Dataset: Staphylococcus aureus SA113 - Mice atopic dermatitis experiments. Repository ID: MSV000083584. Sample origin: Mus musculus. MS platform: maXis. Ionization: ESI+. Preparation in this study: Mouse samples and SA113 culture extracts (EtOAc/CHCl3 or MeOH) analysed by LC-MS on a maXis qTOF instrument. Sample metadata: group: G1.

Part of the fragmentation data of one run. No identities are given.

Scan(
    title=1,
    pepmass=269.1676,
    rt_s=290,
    mzs=[93.068,99.062,123.120,133.098,137.135,139.108,145.079,211.103,223.124,225.142,267.154],
    intensities=[37.8,60.2,66.3,45.9,74.5,69.4,13.3,36.7,100.0,12.2,49.0]
)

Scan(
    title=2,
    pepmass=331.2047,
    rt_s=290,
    mzs=[113.061,125.093,129.090,139.110,140.102,143.069,171.104,173.103,189.112,190.116,203.109,233.191,276.208,279.235,286.193,313.205,314.184,329.214],
    intensities=[22.2,10.6,17.2,11.8,10.8,16.0,48.7,15.2,100.0,15.0,11.6,11.2,14.6,14.6,14.4,54.5,15.0,11.0]
)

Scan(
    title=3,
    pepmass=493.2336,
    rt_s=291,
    mzs=[97.066,125.060,155.110,185.109,191.145,227.127,237.159,245.138,257.147,271.157,355.174,369.178,455.276,458.274,473.272,474.279,491.254,493.241],
    intensities=[3.8,3.4,2.6,2.4,2.6,9.0,2.8,2.6,3.6,2.4,3.0,2.8,2.8,2.5,6.4,2.4,7.5,100.0]
)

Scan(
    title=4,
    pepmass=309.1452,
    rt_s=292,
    mzs=[107.050,127.079,155.103,162.064,176.078,176.148,189.158,212.077,229.090,235.073,238.071,255.107,277.120,288.099,291.190,293.215,307.152,309.147],
    intensities=[5.5,9.4,5.5,6.9,6.1,7.9,6.3,6.3,7.2,6.1,7.5,7.4,12.6,6.1,14.6,5.7,7.8,100.0]
)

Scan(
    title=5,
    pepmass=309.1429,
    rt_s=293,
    mzs=[107.049,119.084,125.099,161.066,167.088,169.049,171.074,173.093,175.069,203.144,235.072,252.073,273.121,277.081,281.159,290.186,293.210,309.146],
    intensities=[11.0,6.2,5.8,6.7,7.4,5.9,7.9,7.0,8.7,6.2,10.6,7.6,7.3,5.9,8.3,6.1,9.5,100.0]
)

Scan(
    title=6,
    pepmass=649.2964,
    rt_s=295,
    mzs=[151.101,155.074,175.094,217.081,217.105,218.112,223.132,238.099,285.114,317.211,351.187,383.180,389.175,460.269,587.260,597.380,605.271,647.383],
    intensities=[32.6,100.0,31.1,30.5,73.7,51.6,41.6,38.4,30.0,34.2,31.6,37.4,47.4,34.2,55.8,30.5,60.0,35.3]
)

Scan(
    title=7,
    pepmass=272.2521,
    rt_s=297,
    mzs=[109.104,123.116,125.061,133.101,191.112,209.023,219.040,224.229,230.144,236.248,237.151,237.182,254.039,254.246,255.246,256.198,262.057,272.253],
    intensities=[9.0,5.2,6.5,5.5,5.8,6.9,4.6,4.1,5.0,4.6,5.2,4.4,5.6,100.0,5.3,5.6,5.2,9.6]
)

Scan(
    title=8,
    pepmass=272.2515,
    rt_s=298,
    mzs=[95.084,109.105,111.086,123.086,175.121,177.169,181.126,183.131,228.138,236.241,237.153,245.144,252.222,253.145,254.200,254.254,255.160,255.258],
    intensities=[3.3,4.9,4.6,2.9,3.5,2.9,3.0,5.1,3.4,2.7,3.1,3.8,4.7,3.1,2.4,100.0,5.0,16.7]
)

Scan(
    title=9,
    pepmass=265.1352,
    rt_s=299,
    mzs=[99.061,123.117,138.162,167.147,244.026,247.136,247.197,249.141,261.725,263.168,263.188],
    intensities=[81.8,45.5,27.3,75.8,40.9,100.0,80.3,34.8,53.0,59.1,42.4]
)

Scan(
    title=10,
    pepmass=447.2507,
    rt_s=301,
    mzs=[97.101,126.097,189.111,192.130,203.129,213.107,227.129,231.125,245.135,245.161,259.154,273.169,274.177,277.137,383.205,395.236,429.253,430.261],
    intensities=[26.4,17.9,33.6,21.8,31.7,23.7,57.3,43.3,81.8,32.8,46.3,41.6,19.8,35.0,22.0,19.8,100.0,32.0]
)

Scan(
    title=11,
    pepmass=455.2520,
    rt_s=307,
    mzs=[95.084,99.082,125.083,167.091,184.083,211.131,223.133,239.086,239.123,256.126,267.154,295.149,313.202,337.166,423.262,435.258,436.325,439.320],
    intensities=[33.5,41.6,47.2,35.4,49.7,43.5,33.5,34.8,100.0,47.8,33.5,81.4,40.4,52.8,46.6,33.5,48.5,33.5]
)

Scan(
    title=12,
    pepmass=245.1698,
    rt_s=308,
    mzs=[125.083,127.117,135.105,153.128,159.117,171.095,171.134,175.111,183.116,199.060,199.135,199.175,217.143,226.197,227.114,227.171,228.177,229.096],
    intensities=[30.3,27.6,26.5,46.5,29.7,25.9,37.3,35.7,23.8,19.5,36.7,48.1,100.0,43.8,28.6,23.8,45.9,25.9]
)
